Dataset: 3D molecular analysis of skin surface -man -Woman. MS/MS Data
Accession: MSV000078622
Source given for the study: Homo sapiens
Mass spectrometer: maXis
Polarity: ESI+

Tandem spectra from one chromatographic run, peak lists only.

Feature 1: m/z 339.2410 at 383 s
86.9368:65 102.9237:59 142.9363:68 154.9749:56 192.8720:63 197.0560:40 218.9256:73 226.8416:81 241.1387:100 277.2203:60 301.1472:73 326.1110:62 337.0963:54 337.2242:57

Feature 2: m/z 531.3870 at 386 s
125.0095:42 147.0777:39 151.0323:43 237.0745:48 243.1375:50 265.1081:42 427.2997:50 431.2735:40 438.7224:38 464.2771:37 518.9153:39 528.2393:53 529.3300:53 529.8190:100

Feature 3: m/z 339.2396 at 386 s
134.9964:63 142.9352:81 221.1125:37 253.0764:60 259.0910:7 271.0928:36 297.1244:58 298.6801:69 301.1416:100 314.1358:55 317.3213:42 320.2521:70 337.0941:12

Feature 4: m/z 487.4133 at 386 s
133.0862:36 144.0052:13 160.1497:16 170.2033:13 177.1139:33 230.8599:13 239.1483:18 257.2400:17 260.1297:14 363.3179:12 407.3383:100 408.3378:47 485.2861:25 485.7910:21

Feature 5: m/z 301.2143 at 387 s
95.0835:83 111.9213:67 113.0989:65 144.1175:44 177.0988:83 229.0225:74 241.2469:83 246.0827:61 249.1793:70 258.2526:72 263.2325:91 267.8918:83 282.0549:61 285.2821:100

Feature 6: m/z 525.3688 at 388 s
119.0036:63 177.1093:52 184.0825:52 199.0666:51 220.1816:51 225.1527:100 243.1637:83 263.2035:57 287.2177:51 309.2847:50 401.1827:51 414.0532:59 487.2205:57 507.4134:63

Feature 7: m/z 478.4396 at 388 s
274.1580:30 285.1409:44 289.0990:33 329.2085:41 347.1951:40 361.1578:30 388.8842:31 390.1958:35 421.2481:31 434.2545:100 435.2617:44 436.2695:30 440.1612:39 475.8164:33

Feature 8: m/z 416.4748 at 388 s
190.9537:26 223.0548:25 242.2772:34 254.9919:37 295.2035:33 297.2742:100 298.2927:28 327.1288:25 335.1886:30 355.1856:37 369.1651:33 376.9278:40 398.1318:25 414.3544:33

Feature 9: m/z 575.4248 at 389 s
142.9395:100 152.0390:41 157.0501:46 221.0787:51 241.1017:42 248.8779:52 255.1413:50 299.1032:39 313.2056:42 319.2240:38 330.7808:46 455.3328:52 471.3275:47 564.4025:60

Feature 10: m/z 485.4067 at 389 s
146.0972:26 165.0974:17 244.1296:15 267.1238:19 343.8332:18 350.2754:21 359.2018:19 407.3333:100 439.2019:20 445.2178:16 456.2649:21 477.2192:18 482.2571:16 482.8137:20

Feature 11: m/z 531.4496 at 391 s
111.1186:47 160.1346:31 173.0837:40 194.9640:50 254.1474:33 262.2198:35 375.7890:38 396.2600:35 451.3638:100 452.3665:65 453.3552:35 514.7493:45 529.3199:31 529.4656:37

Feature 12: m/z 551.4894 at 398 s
112.0708:72 127.0355:100 156.0768:78 199.1285:76 254.1382:75 264.8105:79 287.1562:68 414.1993:69 474.8971:79 512.3420:81 512.8285:72 541.2979:78 542.8173:72 546.5136:96

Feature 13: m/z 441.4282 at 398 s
102.9461:35 119.0818:32 166.0986:32 209.1205:36 232.1286:40 251.2158:31 280.2369:30 295.1901:31 312.3156:29 315.1826:100 357.0446:37 401.8967:37 402.2518:32 427.3575:34

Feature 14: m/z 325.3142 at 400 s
98.9756:43 112.9888:43 201.0391:51 204.0549:50 257.1472:43 259.1612:38 260.1776:48 265.1176:50 265.1532:42 267.0130:48 285.2832:100 299.1235:45 306.2719:40 323.2032:56

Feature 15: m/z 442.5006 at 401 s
91.0546:74 184.0714:91 188.0993:87 228.9380:83 266.1683:94 275.1139:78 309.2785:80 309.2884:96 315.1767:89 318.1473:91 323.2176:98 358.1425:100 371.2204:89 400.1865:76

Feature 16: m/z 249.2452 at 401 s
119.0143:75 123.1190:65 128.9893:100 155.9672:79 158.9582:77 179.9698:73 193.1207:48 209.0821:62 234.9895:54 247.0822:60 247.1886:85

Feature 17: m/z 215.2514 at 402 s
87.0202:34 87.8686:32 101.9107:100 142.0514:56 165.8059:44 170.0810:78 172.0954:94 174.1452:98 194.0396:50 198.1156:76

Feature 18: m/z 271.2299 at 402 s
97.0667:71 135.0054:80 165.0433:100 211.9900:84 227.1530:67 239.0818:12 255.1217:84 269.2510:51

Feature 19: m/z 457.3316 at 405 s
142.9447:62 151.9629:67 165.1152:88 195.1224:69 215.1385:72 254.9919:69 277.2209:62 324.2489:76 383.2467:91 415.1104:100 416.2503:76 416.7782:62 441.3268:76 454.3627:72

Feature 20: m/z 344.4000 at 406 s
106.0867:100 107.0890:52 108.0879:56 175.1474:51 214.1474:80 225.2293:46 240.1788:56 259.8634:48 283.2655:51 284.9158:51 312.8535:45 324.1594:75 327.1957:48 327.2979:51

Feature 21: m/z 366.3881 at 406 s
112.1466:11 139.1216:96 175.1395:82 255.1508:58 275.1604:29 324.2776:69 324.3779:91 327.0604:91 329.1507:100 360.2697:98 364.2385:96 364.3221:22

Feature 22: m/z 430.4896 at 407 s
123.1190:14 188.0693:16 227.9456:13 236.2081:17 256.7836:14 274.6983:16 311.2916:100 312.2956:25 329.6849:15 340.6930:18 369.7766:14 375.4610:18 423.0283:14 428.3761:14

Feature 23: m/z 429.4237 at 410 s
155.9575:29 278.1656:24 297.2412:23 311.2950:100 312.2988:38 361.1617:24 366.8788:26 373.8247:25 393.2637:32 395.3063:24 395.9554:24 412.0961:24 421.2873:24 424.1099:28

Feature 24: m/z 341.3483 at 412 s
105.0338:100 116.0679:52 120.0543:79 122.0881:47 181.0527:64 190.9730:69 192.1930:36 197.0980:100 205.0854:64 240.2283:53 247.2015:50 284.7346:59 299.0242:95 330.3034:79

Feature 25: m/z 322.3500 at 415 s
126.1376:100 153.1301:81 156.0616:10 207.1446:73 219.1698:87 234.0662:58 247.9462:60 261.8781:48 278.8890:75 320.1361:83

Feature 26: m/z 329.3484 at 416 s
112.1212:41 121.1029:44 123.1178:34 137.1339:39 153.1326:44 220.2225:38 222.1133:42 237.2226:100 289.1604:43 296.8568:40 305.1240:37 311.2495:65 313.2758:35 327.1825:40

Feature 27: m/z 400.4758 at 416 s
97.9923:22 150.1386:19 186.8026:21 222.1195:21 224.9306:22 227.1803:23 253.0193:21 311.2909:100 312.3000:41 331.1534:34 359.3071:26 365.2414:19 381.2936:18 393.3264:25

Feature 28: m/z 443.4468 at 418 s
128.0690:48 151.0689:62 243.1760:41 259.0781:52 279.1783:47 319.8604:36 320.3731:36 348.9842:51 380.2221:41 423.3518:38 441.1846:39 441.2507:44 441.2849:49 441.7657:100

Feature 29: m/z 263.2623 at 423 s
178.0773:35 212.1114:29 229.2094:23 244.9948:38 250.8910:34 253.2413:39 261.1299:100

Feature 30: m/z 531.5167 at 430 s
108.0465:92 137.0640:80 142.0825:81 184.8932:84 188.1022:89 199.1086:78 220.1019:81 221.1244:83 251.1682:77 301.2232:84 373.2784:80 377.1325:78 471.2462:80 523.3939:100
